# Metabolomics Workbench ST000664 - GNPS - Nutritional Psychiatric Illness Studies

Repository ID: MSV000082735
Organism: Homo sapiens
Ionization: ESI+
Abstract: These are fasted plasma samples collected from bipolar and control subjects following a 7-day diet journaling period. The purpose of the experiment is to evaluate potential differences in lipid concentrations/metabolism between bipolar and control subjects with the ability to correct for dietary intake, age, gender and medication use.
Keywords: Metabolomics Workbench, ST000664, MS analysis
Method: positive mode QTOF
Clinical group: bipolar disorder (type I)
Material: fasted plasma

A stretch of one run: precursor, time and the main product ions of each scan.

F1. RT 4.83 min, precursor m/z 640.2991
[223.052 <33>; 280.118 <33>; 336.181 <41>; 337.182 <31>; 454.125 <57>; 455.129 <65>; 510.186 <163>; 511.190 <271>; 566.249 <77>; 567.251 <252>; 622.311 <85>; 623.312 <999>]

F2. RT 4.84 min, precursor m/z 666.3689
[453.122 <30>; 509.185 <105>; 565.250 <57>; 621.308 <838>; 666.363 <999>]

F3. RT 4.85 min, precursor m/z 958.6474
[335.178 <30>; 338.340 <52>; 509.182 <101>; 565.242 <72>; 621.304 <999>; 958.637 <412>]

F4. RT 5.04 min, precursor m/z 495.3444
[125.060 <87>; 153.055 <232>; 169.049 <40>; 374.991 <32>; 419.351 <999>]

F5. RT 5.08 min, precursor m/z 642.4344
[105.073 <87>; 195.040 <70>; 371.047 <49>; 372.064 <76>; 385.293 <65>; 429.410 <46>; 448.391 <31>; 453.355 <65>; 569.246 <35>; 601.457 <93>; 607.550 <48>; 625.335 <110>; 625.409 <999>; 642.429 <363>]

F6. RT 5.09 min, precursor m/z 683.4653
[59.063 <68>; 59.088 <6>; 109.113 <16>; 195.028 <22>; 253.089 <6>; 371.039 <15>; 493.399 <73>; 494.393 <61>; 563.285 <19>; 563.364 <9>; 610.300 <29>; 621.387 <29>; 623.290 <36>; 623.315 <10>; 623.351 <78>; 623.419 <29>; 623.433 <10>; 623.473 <39>; 683.462 <999>]

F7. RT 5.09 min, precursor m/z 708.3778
[88.077 <70>; 184.078 <9>; 227.199 <31>; 509.190 <16>; 565.243 <27>; 593.499 <10>; 593.527 <10>; 621.306 <139>; 621.340 <6>; 708.380 <999>]

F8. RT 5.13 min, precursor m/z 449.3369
[59.063 <910>; 116.968 <69>; 131.082 <27>; 157.094 <135>; 195.014 <50>; 195.035 <268>; 196.038 <34>; 197.041 <174>; 207.095 <86>; 244.825 <56>; 253.088 <133>; 255.116 <128>; 428.398 <99>; 429.396 <50>; 431.388 <423>; 431.407 <141>; 431.436 <124>; 436.485 <50>; 449.333 <999>]

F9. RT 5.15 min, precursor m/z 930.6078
[203.107 <90>; 259.171 <999>; 468.192 <78>; 595.287 <360>; 658.421 <46>; 689.333 <47>; 698.538 <239>; 736.484 <74>; 801.454 <264>; 857.540 <79>; 857.567 <53>; 895.534 <54>; 895.570 <90>; 913.551 <341>; 913.589 <423>; 913.618 <91>; 930.612 <299>]

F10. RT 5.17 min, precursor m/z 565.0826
[116.969 <32>; 195.036 <245>; 310.997 <50>; 329.009 <115>; 353.045 <41>; 371.053 <999>; 565.076 <60>]

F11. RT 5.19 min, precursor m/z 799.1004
[184.074 <87>; 217.019 <734>; 411.047 <999>; 587.040 <122>; 605.067 <377>; 638.435 <34>; 781.089 <60>; 781.534 <91>; 799.109 <212>]

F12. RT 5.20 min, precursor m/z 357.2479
[59.061 <19>; 59.064 <43>; 118.921 <115>; 162.949 <419>; 176.960 <33>; 180.954 <33>; 236.238 <200>; 264.259 <191>; 284.298 <21>; 294.214 <85>; 297.009 <64>; 340.353 <91>; 348.245 <312>; 348.272 <23>; 357.249 <999>]

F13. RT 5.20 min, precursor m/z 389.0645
[116.969 <278>; 134.979 <39>; 195.036 <999>; 371.056 <206>; 389.066 <63>]

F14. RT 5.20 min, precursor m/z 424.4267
[59.062 <999>; 133.087 <70>; 149.032 <40>; 239.141 <64>; 407.331 <99>; 424.426 <790>]

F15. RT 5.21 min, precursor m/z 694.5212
[280.269 <52>; 474.479 <67>; 492.463 <35>; 492.479 <45>; 579.535 <753>; 664.971 <58>; 677.443 <84>; 677.469 <58>; 694.523 <999>]

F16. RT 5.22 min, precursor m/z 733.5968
[184.074 <280>; 675.539 <999>]

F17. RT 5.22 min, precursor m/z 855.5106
[184.071 <88>; 244.951 <77>; 304.028 <157>; 576.503 <31>; 577.513 <79>; 578.524 <32>; 668.508 <51>; 681.560 <34>; 692.385 <138>; 692.415 <52>; 697.534 <191>; 706.473 <131>; 712.471 <53>; 736.421 <53>; 773.507 <36>; 773.556 <55>; 793.457 <111>; 793.486 <55>; 795.451 <164>; 795.492 <999>; 795.522 <90>; 811.434 <75>; 824.502 <226>; 855.513 <747>]

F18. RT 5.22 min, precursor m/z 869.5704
[184.073 <180>; 675.539 <999>; 869.572 <121>]

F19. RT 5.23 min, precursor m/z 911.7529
[117.092 <36>; 175.132 <84>; 233.173 <103>; 291.214 <67>; 349.258 <30>; 407.302 <45>; 599.433 <999>; 894.724 <337>; 911.747 <844>]

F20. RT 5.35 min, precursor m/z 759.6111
[184.074 <321>; 701.557 <999>; 759.602 <149>]

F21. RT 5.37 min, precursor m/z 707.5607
[184.073 <27>; 494.489 <29>; 494.514 <14>; 500.481 <23>; 501.475 <18>; 513.394 <9>; 518.485 <15>; 524.493 <101>; 524.513 <81>; 648.452 <14>; 648.493 <242>; 705.273 <13>; 707.566 <999>]

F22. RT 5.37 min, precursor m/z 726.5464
[146.981 <17>; 184.070 <54>; 185.079 <11>; 541.474 <103>; 541.518 <7>; 542.461 <13>; 542.487 <22>; 543.475 <86>; 543.499 <51>; 666.448 <12>; 666.473 <37>; 667.474 <213>; 726.549 <999>]

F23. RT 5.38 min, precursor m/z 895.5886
[184.073 <198>; 701.558 <999>; 895.583 <166>]

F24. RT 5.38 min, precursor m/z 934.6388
[415.174 <76>; 471.238 <88>; 527.299 <152>; 563.225 <41>; 581.236 <94>; 583.359 <34>; 619.291 <47>; 637.299 <138>; 639.427 <30>; 675.353 <80>; 693.359 <185>; 731.414 <128>; 749.424 <284>; 787.479 <32>; 805.488 <92>; 843.543 <19>; 861.549 <34>; 899.606 <21>; 917.605 <10>; 934.639 <999>]

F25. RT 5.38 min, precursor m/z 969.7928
[175.133 <89>; 233.174 <70>; 291.218 <40>; 349.260 <41>; 527.292 <62>; 657.478 <999>; 657.536 <31>; 731.412 <40>; 749.457 <32>; 952.774 <392>; 952.853 <44>; 969.788 <971>]

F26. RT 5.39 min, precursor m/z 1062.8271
[184.076 <162>; 664.444 <34>; 664.474 <132>; 701.564 <999>; 702.577 <75>; 723.535 <913>; 724.552 <176>]

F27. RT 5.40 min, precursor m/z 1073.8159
[540.464 <64>; 664.470 <198>; 723.538 <999>; 724.548 <58>; 1073.821 <455>]

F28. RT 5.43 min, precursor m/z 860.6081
[262.252 <218>; 500.478 <110>; 518.490 <911>; 536.503 <137>; 680.545 <46>; 800.528 <62>; 842.593 <961>; 860.607 <999>]

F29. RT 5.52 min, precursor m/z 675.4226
[184.074 <221>; 657.538 <8>; 675.422 <999>]

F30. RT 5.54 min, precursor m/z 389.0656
[116.969 <275>; 134.979 <40>; 195.036 <999>; 371.053 <224>; 389.064 <68>]
